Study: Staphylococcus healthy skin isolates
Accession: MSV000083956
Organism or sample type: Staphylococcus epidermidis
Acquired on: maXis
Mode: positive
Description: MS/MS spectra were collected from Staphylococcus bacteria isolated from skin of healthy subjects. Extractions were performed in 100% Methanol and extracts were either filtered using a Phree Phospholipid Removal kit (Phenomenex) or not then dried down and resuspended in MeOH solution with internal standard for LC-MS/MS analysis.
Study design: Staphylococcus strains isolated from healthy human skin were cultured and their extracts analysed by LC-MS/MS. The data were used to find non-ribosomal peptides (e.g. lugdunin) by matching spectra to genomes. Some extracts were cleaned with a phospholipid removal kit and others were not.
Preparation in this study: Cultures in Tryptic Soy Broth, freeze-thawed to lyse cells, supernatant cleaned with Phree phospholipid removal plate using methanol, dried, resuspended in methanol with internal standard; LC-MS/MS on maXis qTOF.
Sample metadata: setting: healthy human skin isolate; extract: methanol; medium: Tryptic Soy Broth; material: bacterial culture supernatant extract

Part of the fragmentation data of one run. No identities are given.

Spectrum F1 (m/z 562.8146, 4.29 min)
        Mass       Height
     199.140         60.0
     217.132         40.4
     227.100         47.9
     229.156         73.7
     230.108        100.0
     245.116         45.4
     286.156         47.1
     342.183         52.1
     344.185         55.0
     455.278         37.5

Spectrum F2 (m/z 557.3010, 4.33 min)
        Mass       Height
     116.058         15.7
     116.072         27.5
     245.112        100.0
     259.185         14.9
     263.136         27.2
     271.178         28.7
     287.179         24.3
     299.172         21.4
     342.183         19.1
     360.191         40.5

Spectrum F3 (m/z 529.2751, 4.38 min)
        Mass       Height
     206.052         13.6
     229.152        100.0
     230.161         13.3
     271.147         10.2
     273.134         24.4
     281.144          9.5
     299.139         10.9
     301.142         10.9
     302.144         12.5
     322.167          9.4

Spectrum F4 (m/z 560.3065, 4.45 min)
        Mass       Height
     218.155        100.0
     219.159         30.6
     260.165         52.5
     271.178         65.6
     327.173         47.9
     329.188         46.6
     360.201         32.3
     428.256         29.2
     541.297         49.1
     560.305         96.9

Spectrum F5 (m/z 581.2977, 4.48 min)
        Mass       Height
     147.077          9.4
     188.067          9.4
     229.133         12.2
     244.124         12.8
     348.154         28.5
     351.228         19.3
     373.183         10.2
     423.129          9.7
     482.225         11.3
     581.303        100.0

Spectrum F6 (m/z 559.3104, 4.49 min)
        Mass       Height
     215.108         37.1
     218.152         29.6
     260.164         60.5
     263.138         25.0
     271.179        100.0
     272.153         23.0
     327.167         86.1
     360.187         36.7
     541.305         65.0
     559.314         68.7

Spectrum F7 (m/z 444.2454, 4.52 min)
        Mass       Height
      98.095         21.1
     136.074         29.7
     234.123         21.8
     261.136         24.3
     271.178         75.4
     299.165         26.5
     314.212         22.7
     327.168        100.0
     328.178         51.1
     444.243         70.0

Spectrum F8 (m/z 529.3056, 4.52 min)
        Mass       Height
     183.153         22.0
     215.144         24.7
     218.158         20.6
     227.139         24.7
     229.154        100.0
     295.161         22.3
     302.128         21.7
     315.170         24.7
     414.254         20.3
     513.271         36.8

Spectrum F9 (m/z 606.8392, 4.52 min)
        Mass       Height
     102.074         28.1
     169.130         30.2
     199.100         32.8
     227.100         36.2
     245.119         29.9
     287.165         40.2
     344.177        100.0
     455.249         27.7
     604.295         33.2
     604.349         31.4

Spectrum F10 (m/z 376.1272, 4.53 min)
        Mass       Height
     129.073         21.7
     133.097         21.7
     186.077         35.7
     213.057         22.6
     215.098         19.9
     263.143         21.7
     292.089         31.2
     319.125         22.2
     330.122         64.3
     376.127        100.0

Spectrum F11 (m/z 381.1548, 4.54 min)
        Mass       Height
     105.015         12.4
     105.030         30.6
     171.112         12.1
     185.024          9.0
     231.119         18.2
     273.129         12.0
     274.145         11.4
     295.103         10.2
     348.116          9.0
     381.155        100.0

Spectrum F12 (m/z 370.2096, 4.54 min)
        Mass       Height
     160.049          8.1
     183.150          9.2
     206.052          8.8
     229.124         13.9
     229.154         71.0
     230.153         12.3
     273.135        100.0
     274.137         19.1
     301.130         41.5
     302.134         11.8

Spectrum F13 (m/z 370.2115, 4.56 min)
        Mass       Height
     183.150         24.1
     188.041         13.0
     206.054          9.5
     211.137         14.1
     229.153         87.2
     230.146         11.3
     273.131        100.0
     274.137         10.9
     301.130         65.1
     302.129         20.9

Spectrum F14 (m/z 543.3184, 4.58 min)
        Mass       Height
     170.080         16.5
     176.101         18.6
     181.089         20.5
     215.133         31.8
     218.155         30.0
     250.085         18.2
     298.179         77.3
     329.188         17.2
     525.302         16.3
     543.318        100.0

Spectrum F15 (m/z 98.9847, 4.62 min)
        Mass       Height
      98.964         25.9
      98.985        100.0

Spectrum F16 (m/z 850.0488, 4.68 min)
        Mass       Height
      86.097         21.1
     223.934         17.9
     229.154         30.8
     245.111         19.2
     264.105         16.3
     393.162         17.9
     424.341         17.9
     807.995        100.0
     808.991         22.4
     850.054         32.6

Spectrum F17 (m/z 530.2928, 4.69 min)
        Mass       Height
     205.099         21.7
     207.055         22.5
     229.154        100.0
     237.081         28.9
     245.109         28.9
     281.144         43.8
     284.130         41.0
     306.165         24.9
     377.200         26.1
     441.750         20.5

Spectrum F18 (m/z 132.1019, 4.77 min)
        Mass       Height
      86.097         24.8
     132.099        100.0

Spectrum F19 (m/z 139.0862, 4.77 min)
        Mass       Height
      92.060          6.0
     109.074          8.5
     120.046         12.5
     121.076         13.0
     139.089        100.0

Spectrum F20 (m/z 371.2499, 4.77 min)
        Mass       Height
      91.045         14.9
     129.064         22.7
     151.116         17.3
     197.167         13.7
     197.188         59.3
     225.152         20.6
     225.179         22.2
     330.061         14.0
     353.248         17.5
     371.247        100.0

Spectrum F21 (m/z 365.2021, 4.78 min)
        Mass       Height
      86.098         30.3
     167.034         22.6
     207.108         21.2
     230.157         32.2
     255.071         21.2
     264.099         22.6
     277.127         26.4
     326.150         15.9
     339.210         27.4
     365.207        100.0

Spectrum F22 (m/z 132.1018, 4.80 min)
        Mass       Height
      86.098         51.2
      95.036          4.7
     132.104        100.0

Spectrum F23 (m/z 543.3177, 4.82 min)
        Mass       Height
     218.152         31.2
     230.150         28.1
     244.173         25.5
     298.176         82.1
     312.948         31.2
     322.852         21.7
     329.190         30.8
     461.086         24.3
     525.313         23.2
     543.321        100.0

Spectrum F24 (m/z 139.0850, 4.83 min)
        Mass       Height
      82.072         93.8
     106.031         72.5
     121.075        100.0

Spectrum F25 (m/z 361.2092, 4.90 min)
        Mass       Height
     148.986         10.5
     183.097          9.0
     201.193          8.4
     202.056         11.7
     218.152        100.0
     219.155         10.5
     300.183          9.8
     321.113         10.7
     359.212         10.7
     361.205         31.0

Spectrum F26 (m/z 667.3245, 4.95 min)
        Mass       Height
     185.072          4.0
     264.113         42.9
     265.117          6.3
     292.107        100.0
     293.109         12.8

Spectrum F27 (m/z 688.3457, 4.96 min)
        Mass       Height
     183.148         42.4
     211.142         42.1
     250.061         15.3
     268.071         49.2
     326.209        100.0
     327.211         14.1
     335.149         51.4
     363.148         30.4
     573.280         38.1
     688.350         21.9

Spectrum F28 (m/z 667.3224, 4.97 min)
        Mass       Height
     167.069          4.4
     213.064          6.1
     229.143          5.1
     263.970          4.4
     264.111         46.4
     265.114         11.1
     292.056          4.4
     292.108        100.0
     293.111          9.1
     294.136          4.2

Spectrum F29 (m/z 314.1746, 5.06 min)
        Mass       Height
     188.066         12.0
     213.965         10.3
     216.083         12.5
     254.989         12.5
     261.009         13.9
     279.229         13.7
     289.100         20.6
     310.070         10.3
     312.380         11.5
     314.179        100.0

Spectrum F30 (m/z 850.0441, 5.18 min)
        Mass       Height
     240.091         14.7
     265.195         17.3
     270.928         14.7
     391.096         17.6
     571.338         17.1
     675.977         17.1
     676.983         16.5
     808.003        100.0
     808.994         17.9
     850.054         17.9
